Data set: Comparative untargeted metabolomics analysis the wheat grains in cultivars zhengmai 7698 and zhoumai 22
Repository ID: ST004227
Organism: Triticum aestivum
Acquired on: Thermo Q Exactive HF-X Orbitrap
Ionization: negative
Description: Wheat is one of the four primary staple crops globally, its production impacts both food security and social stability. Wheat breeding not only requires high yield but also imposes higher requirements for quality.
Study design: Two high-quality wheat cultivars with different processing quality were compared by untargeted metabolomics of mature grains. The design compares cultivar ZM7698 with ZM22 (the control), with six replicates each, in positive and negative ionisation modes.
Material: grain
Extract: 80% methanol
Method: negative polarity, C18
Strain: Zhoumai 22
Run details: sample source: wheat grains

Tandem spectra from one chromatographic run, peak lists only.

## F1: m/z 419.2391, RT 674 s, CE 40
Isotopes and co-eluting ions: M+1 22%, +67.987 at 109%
112.985:66 123.046:5 283.264:87 301.007:7 351.207:4 351.252:100 373.312:8

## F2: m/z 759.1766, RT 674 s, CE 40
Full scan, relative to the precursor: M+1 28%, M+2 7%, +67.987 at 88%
89.125:16 112.985:35 165.793:15 207.794:16 212.264:15 301.005:100 564.872:18 625.197:19 710.564:28 710.687:22

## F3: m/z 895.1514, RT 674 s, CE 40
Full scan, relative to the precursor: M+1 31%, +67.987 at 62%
62.381:28 64.130:15 72.703:13 76.817:15 109.407:13 118.725:12 156.839:14 168.288:15 217.631:100 300.996:24 407.561:14 474.297:16

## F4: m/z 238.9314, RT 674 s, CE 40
74.990:6 91.021:8 102.956:36 223.028:100

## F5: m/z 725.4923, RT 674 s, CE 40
55.060:23 67.070:23 112.986:58 283.269:100 300.999:80 323.250:29 351.257:79 506.683:27

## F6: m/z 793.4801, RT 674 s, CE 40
89.068:32 112.985:66 181.837:32 200.051:31 221.759:49 251.101:33 283.268:60 300.974:100 351.257:85 710.389:32

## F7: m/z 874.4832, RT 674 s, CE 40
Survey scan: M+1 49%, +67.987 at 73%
118.063:29 218.967:27 220.127:64 220.153:100 279.236:57 300.994:48

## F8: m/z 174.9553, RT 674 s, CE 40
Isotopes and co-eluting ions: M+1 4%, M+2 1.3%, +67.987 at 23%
118.965:31 146.960:100 160.976:6 174.955:17

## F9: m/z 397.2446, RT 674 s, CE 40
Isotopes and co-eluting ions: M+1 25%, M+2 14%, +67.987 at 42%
90.932:8 96.959:2 146.923:6 192.928:9 214.010:26 260.918:2 283.265:16 300.980:6 339.240:12 341.255:38 355.233:2 369.250:40 383.264:2 397.245:100

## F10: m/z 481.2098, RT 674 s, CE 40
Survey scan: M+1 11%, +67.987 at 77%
78.958:8 90.861:6 118.967:9 146.960:30 152.156:7 160.978:8 174.956:41 300.974:38 301.016:17 413.223:100

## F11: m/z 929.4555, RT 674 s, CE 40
89.017:10 214.117:100 214.144:62 300.993:40 328.038:10 376.190:12 605.310:10 663.900:10

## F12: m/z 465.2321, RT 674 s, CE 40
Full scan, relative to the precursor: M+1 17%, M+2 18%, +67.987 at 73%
90.933:8 130.984:25 153.103:7 158.980:29 172.155:7 226.246:7 283.267:10 285.735:10 301.003:37 339.242:7 341.261:19 369.249:43 397.245:100 457.897:7

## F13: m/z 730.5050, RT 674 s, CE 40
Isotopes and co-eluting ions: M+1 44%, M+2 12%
65.960:9 78.958:17 152.997:13 214.000:44 214.026:100 231.239:11 255.237:29 271.233:25 281.818:9 300.987:42 334.219:9 370.887:9 451.328:9 730.511:16

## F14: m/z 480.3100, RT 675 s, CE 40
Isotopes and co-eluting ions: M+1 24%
78.958:77 123.962:11 152.996:29 171.008:35 255.234:68 284.318:13 300.971:36 301.014:17 333.216:11 480.315:100

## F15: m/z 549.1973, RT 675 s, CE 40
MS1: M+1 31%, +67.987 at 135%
50.952:8 130.089:9 146.962:38 174.955:64 221.751:26 300.997:31 301.063:9 413.222:100 481.219:14

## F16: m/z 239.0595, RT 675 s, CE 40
74.990:6 91.021:7 102.956:33 149.009:3 222.994:3 223.028:100 239.059:3

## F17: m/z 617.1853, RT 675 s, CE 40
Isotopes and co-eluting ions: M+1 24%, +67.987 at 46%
146.961:13 174.957:10 216.246:100 300.978:35 311.190:10 413.231:16 608.432:12

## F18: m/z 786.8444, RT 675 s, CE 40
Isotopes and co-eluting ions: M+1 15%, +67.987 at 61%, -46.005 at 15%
68.930:16 194.930:16 216.210:15 300.974:100 301.017:47 709.596:21 709.715:30

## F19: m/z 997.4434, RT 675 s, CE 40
72.079:18 165.972:16 300.984:100 451.531:22 465.305:21 651.704:22 659.318:19 710.793:32 819.305:25 854.377:23

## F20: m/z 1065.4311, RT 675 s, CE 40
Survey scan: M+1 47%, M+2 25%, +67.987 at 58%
190.007:21 221.741:33 225.036:19 300.932:24 300.997:100 367.962:18 383.465:19 396.897:18 710.858:21 857.630:21

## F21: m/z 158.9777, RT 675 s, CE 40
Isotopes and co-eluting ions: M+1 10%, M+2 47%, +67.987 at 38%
70.998:6 86.993:12 102.988:30 114.988:9 130.983:100 158.978:8

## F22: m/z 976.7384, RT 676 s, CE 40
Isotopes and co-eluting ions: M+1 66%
74.976:3 78.958:18 109.098:3 152.996:4 191.240:3 255.234:38 279.233:100 300.978:18 345.375:3 428.138:3 473.157:3 710.619:6 720.850:4 976.739:73

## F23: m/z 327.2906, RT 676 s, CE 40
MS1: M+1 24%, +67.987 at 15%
51.930:2 56.989:2 58.033:2 102.948:3 146.939:5 190.929:3 242.989:2 279.270:2 281.285:51 300.993:10 327.291:100

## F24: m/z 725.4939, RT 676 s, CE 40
84.054:16 112.986:47 283.267:23 300.991:100 351.254:38 377.726:17 383.965:17 467.301:16 644.270:17 711.024:17 711.147:36

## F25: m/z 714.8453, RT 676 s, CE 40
57.060:17 78.958:37 79.106:16 127.837:14 152.996:29 255.233:89 300.979:100 670.728:19 710.221:41

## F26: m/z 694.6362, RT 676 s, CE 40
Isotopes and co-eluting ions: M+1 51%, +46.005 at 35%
118.867:12 134.936:10 214.907:36 214.933:100 300.973:23 349.351:12 351.368:16 680.429:12 694.641:72

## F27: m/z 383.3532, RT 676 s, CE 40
99.925:47 100.933:7 110.975:56 115.920:22 116.927:85 150.954:6 178.949:10 178.965:23 300.996:17 337.348:15 341.257:6 355.272:7 369.254:13 383.354:100

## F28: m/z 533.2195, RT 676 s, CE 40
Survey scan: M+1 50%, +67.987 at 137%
54.990:17 71.994:16 91.961:17 130.984:45 158.978:95 221.743:35 221.763:23 221.831:21 226.969:28 300.993:41 397.246:100

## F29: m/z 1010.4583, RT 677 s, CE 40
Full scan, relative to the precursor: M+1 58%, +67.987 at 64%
190.117:34 279.236:68 300.974:80 607.042:38 738.522:100

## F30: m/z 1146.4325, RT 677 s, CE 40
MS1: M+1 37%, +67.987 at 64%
144.915:14 294.255:14 300.979:100 355.996:13 356.350:17 385.444:15 518.955:14 539.260:13 588.360:14 708.233:17 709.963:17 710.088:26 748.877:17

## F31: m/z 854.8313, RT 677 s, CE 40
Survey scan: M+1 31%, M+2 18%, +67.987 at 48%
256.863:16 300.990:100 312.046:15 556.574:18 617.302:17 680.983:17 710.816:17 710.934:21

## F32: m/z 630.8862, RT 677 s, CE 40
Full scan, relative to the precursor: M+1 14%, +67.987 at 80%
54.945:14 186.783:14 201.927:16 300.997:100 334.941:15 492.343:17 530.911:20

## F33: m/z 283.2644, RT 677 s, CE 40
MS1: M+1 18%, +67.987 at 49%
283.193:1 283.215:3 283.231:4 283.264:100

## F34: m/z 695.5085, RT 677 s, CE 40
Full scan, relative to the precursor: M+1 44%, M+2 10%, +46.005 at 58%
59.075:11 78.958:45 115.921:39 130.945:26 139.876:15 152.997:53 270.088:14 279.232:79 298.238:13 300.992:100 415.233:35 433.238:18 513.936:12

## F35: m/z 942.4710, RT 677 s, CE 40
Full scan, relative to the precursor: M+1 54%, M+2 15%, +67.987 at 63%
279.235:30 283.874:16 300.962:34 301.005:100 710.600:41 719.505:14 738.522:47

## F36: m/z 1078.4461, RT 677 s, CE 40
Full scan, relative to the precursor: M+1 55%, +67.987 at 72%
119.987:13 122.979:14 279.236:21 300.959:24 300.999:100 422.285:16 710.029:27 710.151:20

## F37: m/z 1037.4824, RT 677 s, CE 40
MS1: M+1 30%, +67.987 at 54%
300.993:100 389.381:25 543.898:24 833.515:25 838.537:25 863.065:24

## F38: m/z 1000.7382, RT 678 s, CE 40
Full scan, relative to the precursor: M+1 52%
78.959:14 149.161:4 152.996:7 202.028:4 233.199:4 256.244:4 279.233:100 284.088:3 300.981:22 411.773:4 710.864:5 1000.738:80

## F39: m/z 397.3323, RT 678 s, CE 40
72.992:19 75.008:6 90.932:21 112.985:3 115.921:4 146.922:16 192.928:19 248.905:3 283.268:13 300.987:17 339.244:6 341.254:23 369.249:35 397.338:100

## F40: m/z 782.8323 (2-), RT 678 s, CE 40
114.422:19 145.991:18 228.147:21 255.232:26 281.824:21 300.977:100 301.019:29 421.253:25 423.380:20 710.784:30

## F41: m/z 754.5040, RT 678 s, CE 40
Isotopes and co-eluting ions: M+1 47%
104.088:8 159.153:10 192.123:8 229.080:9 279.237:12 295.233:16 300.997:100 313.880:10 683.873:10 713.747:32

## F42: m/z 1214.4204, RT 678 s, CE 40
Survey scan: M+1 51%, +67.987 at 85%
125.823:8 133.011:10 214.494:25 214.519:100 221.033:10 300.983:34

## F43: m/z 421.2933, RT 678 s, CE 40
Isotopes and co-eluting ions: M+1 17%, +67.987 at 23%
85.001:7 120.962:15 148.958:35 200.195:7 216.945:18 221.754:15 278.824:6 284.935:21 291.121:7 301.003:10 307.304:25 353.307:100

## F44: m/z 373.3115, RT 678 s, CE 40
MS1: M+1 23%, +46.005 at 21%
86.090:4 146.962:13 169.970:4 174.957:14 236.952:12 277.869:4 300.984:34 304.919:14 357.022:4 373.312:100

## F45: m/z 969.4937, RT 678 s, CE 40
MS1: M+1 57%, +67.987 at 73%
204.804:13 215.502:36 215.527:100 254.479:12 300.987:41 471.748:13

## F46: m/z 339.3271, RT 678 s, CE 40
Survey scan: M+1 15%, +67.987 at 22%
58.046:3 134.976:4 183.012:11 202.967:3 225.227:3 242.246:3 271.232:3 278.990:4 298.997:2 300.967:5 301.008:8 319.004:3 320.248:3 339.327:100

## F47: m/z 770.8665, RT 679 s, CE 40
174.980:19 279.237:75 280.236:40 281.250:21 300.971:100 301.016:68 439.714:20 710.874:58 743.643:23

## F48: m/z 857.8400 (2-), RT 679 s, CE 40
125.127:7 125.419:7 152.995:13 177.842:6 212.065:6 213.656:20 213.682:100 272.696:6 300.983:30 346.034:7 353.346:9 666.980:6 1314.313:6 1430.103:8

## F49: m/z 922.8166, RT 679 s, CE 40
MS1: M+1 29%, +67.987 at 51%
205.987:27 207.954:29 221.745:59 224.900:26 256.760:31 265.734:27 300.964:47 301.008:100 512.850:32 607.688:31

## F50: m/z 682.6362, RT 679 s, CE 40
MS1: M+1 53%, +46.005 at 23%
88.039:3 213.792:32 225.223:4 253.216:9 255.233:12 267.233:10 301.000:8 337.348:37 337.389:3 365.344:5 383.354:20 426.394:4 438.392:4 682.636:100

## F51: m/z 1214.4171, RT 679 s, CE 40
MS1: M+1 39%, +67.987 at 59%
133.879:26 148.965:25 149.191:29 300.970:100 301.012:65 653.158:30 659.929:29 711.038:52

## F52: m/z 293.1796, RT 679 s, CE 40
71.980:4 89.023:55 96.959:70 110.976:9 112.986:4 129.005:6 131.093:4 157.000:12 157.013:31 221.157:10 252.991:5 273.001:5 293.184:100

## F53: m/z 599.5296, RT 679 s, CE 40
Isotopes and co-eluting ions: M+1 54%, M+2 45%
62.492:35 66.768:16 98.478:15 300.985:100 312.265:16

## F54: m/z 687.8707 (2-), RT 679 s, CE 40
103.000:16 146.894:13 152.995:15 169.696:16 186.802:15 255.230:19 292.913:14 300.990:100 711.020:25 746.462:15 903.979:17

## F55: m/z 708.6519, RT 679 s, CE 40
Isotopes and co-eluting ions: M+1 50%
79.094:15 145.042:14 181.963:13 236.889:15 300.983:100 320.172:15 365.385:20 411.387:14 708.659:27

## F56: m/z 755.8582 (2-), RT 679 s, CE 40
152.994:72 161.150:24 221.733:54 221.754:52 239.610:26 279.233:76 280.236:39 295.228:72 296.231:48 300.992:100 405.315:22 688.711:29 710.829:24 967.413:23

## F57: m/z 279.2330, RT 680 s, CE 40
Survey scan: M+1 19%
148.957:1 164.929:1 190.994:1 218.989:1 238.996:1 259.008:1 279.233:100

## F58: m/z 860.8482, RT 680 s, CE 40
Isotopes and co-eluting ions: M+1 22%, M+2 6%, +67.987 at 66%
86.040:15 134.838:13 300.974:100 301.018:44 327.293:14 497.382:13 548.469:17 587.350:14 711.803:28

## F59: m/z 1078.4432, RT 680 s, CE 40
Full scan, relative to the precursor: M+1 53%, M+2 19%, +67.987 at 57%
300.982:100 315.122:18 638.717:19 728.515:23 738.511:27 906.054:19

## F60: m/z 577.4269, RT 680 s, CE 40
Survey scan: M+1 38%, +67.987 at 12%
98.001:3 133.029:25 146.960:27 174.956:50 178.040:3 195.226:4 236.950:5 301.001:20 304.914:47 372.908:4 374.722:4 492.776:4 562.406:16 577.428:100

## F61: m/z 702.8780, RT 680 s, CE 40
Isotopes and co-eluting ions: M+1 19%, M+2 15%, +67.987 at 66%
84.040:17 135.912:15 233.148:19 258.758:16 300.966:33 301.007:100

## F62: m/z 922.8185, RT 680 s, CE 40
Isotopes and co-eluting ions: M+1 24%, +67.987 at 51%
108.777:13 154.234:12 161.227:12 221.507:15 281.554:12 300.978:100 301.021:25 712.847:40

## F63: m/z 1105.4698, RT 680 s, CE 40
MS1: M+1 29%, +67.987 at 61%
81.002:16 132.971:15 300.987:100 711.414:26 711.536:22

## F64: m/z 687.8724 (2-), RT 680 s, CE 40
102.616:30 112.985:27 155.087:28 205.440:35 219.427:32 221.730:65 221.751:55 255.235:45 300.976:100 301.033:41 435.528:31

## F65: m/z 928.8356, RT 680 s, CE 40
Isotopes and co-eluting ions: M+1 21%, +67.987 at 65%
64.939:10 120.959:9 216.093:100 300.980:21 324.046:12 823.249:12

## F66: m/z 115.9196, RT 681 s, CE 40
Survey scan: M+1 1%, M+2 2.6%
62.347:8 66.660:8 70.340:8 80.576:8 99.925:16 104.279:8 108.932:8 115.920:100

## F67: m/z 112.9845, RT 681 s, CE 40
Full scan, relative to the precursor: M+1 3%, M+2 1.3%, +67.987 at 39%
62.399:100 109.106:89

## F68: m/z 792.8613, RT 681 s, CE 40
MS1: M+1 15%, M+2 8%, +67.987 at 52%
75.936:35 207.905:33 274.064:39 300.973:100

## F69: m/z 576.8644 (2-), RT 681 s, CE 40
133.030:7 146.960:50 174.956:100 177.020:6 215.935:15 215.962:11 236.951:9 300.978:7 304.914:91 372.899:23 440.898:5 562.407:16 957.166:3 1013.174:3

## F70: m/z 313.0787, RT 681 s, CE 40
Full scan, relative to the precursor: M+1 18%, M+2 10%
74.990:24 91.021:100 93.001:7 99.979:4 100.934:4 115.921:5 118.967:4 146.962:12 148.968:5 174.958:14 176.962:18 183.141:9 273.000:9 300.994:29

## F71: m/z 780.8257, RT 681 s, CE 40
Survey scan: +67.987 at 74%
78.958:15 141.003:11 152.996:13 193.961:11 215.995:20 216.020:100 300.985:36 621.063:13 670.097:17

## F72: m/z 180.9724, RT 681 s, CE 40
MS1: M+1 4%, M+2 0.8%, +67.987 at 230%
112.985:100 149.009:5

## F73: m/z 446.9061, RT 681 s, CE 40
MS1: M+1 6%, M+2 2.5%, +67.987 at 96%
118.965:4 146.960:47 174.955:100 242.943:47 300.984:4 310.930:6

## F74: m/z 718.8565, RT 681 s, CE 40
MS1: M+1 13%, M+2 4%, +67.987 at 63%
70.066:31 106.989:28 130.875:22 174.957:46 255.236:29 301.005:100

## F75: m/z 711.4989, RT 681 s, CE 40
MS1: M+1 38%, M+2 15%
279.233:71 281.248:95 300.992:100

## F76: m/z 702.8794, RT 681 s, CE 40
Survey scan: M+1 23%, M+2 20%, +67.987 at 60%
107.861:54 124.081:53 230.824:51 301.007:100 591.187:50 596.909:53

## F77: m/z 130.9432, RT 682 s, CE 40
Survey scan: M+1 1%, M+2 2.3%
62.426:100 65.753:46

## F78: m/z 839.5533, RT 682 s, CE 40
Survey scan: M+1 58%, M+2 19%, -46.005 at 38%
79.919:9 300.992:100 549.409:9 710.826:26

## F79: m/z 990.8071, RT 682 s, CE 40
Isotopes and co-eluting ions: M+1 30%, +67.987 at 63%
221.742:79 221.763:42 300.960:63 301.016:100 490.393:33 710.872:34

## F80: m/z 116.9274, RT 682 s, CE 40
53.905:17 99.925:29 116.929:100

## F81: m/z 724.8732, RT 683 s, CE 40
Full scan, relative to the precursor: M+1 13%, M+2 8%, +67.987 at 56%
57.909:14 112.986:16 134.835:17 300.995:100 530.361:16 556.971:18 711.084:28

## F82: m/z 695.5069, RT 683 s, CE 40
78.958:50 83.975:5 115.920:11 152.995:52 213.994:6 279.233:100 300.970:12 301.007:11 365.179:5 374.807:5 415.226:36 433.241:15 494.208:5 542.463:5

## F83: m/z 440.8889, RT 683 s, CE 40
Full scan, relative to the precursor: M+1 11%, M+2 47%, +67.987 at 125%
118.966:7 146.960:62 174.930:4 174.955:100 215.092:8 215.118:12 236.951:3 300.980:4 304.914:87

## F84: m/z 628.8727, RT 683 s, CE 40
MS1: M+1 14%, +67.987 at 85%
215.246:43 215.273:100 256.080:13 277.152:11 292.298:12 300.991:44 386.958:13 590.897:12 613.307:13

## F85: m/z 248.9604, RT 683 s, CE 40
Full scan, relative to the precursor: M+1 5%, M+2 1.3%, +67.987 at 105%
112.985:100 180.973:4 215.048:5

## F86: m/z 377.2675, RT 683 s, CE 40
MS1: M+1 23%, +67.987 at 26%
83.964:3 104.953:23 110.975:19 146.961:5 150.954:3 174.956:6 178.950:5 216.937:26 240.932:17 300.986:7 308.914:4 309.280:100 377.267:72

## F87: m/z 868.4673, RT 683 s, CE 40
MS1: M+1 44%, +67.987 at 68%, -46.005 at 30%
218.263:26 300.973:100 301.016:58 390.279:27 645.669:30 710.231:47

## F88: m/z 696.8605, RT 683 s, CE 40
78.958:91 114.125:17 115.920:18 152.995:75 221.763:30 279.233:89 280.237:100 300.943:17 301.001:53 386.246:17 415.229:36 416.232:29

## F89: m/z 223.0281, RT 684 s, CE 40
74.990:7 93.000:3 149.009:7 206.997:4 218.006:1 223.028:100

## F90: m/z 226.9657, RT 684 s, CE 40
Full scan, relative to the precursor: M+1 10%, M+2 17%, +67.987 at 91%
70.998:4 86.993:8 102.988:12 114.988:18 130.983:79 158.978:100

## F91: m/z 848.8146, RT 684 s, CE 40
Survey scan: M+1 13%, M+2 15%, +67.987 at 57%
89.074:24 300.998:100 549.378:34 563.374:28
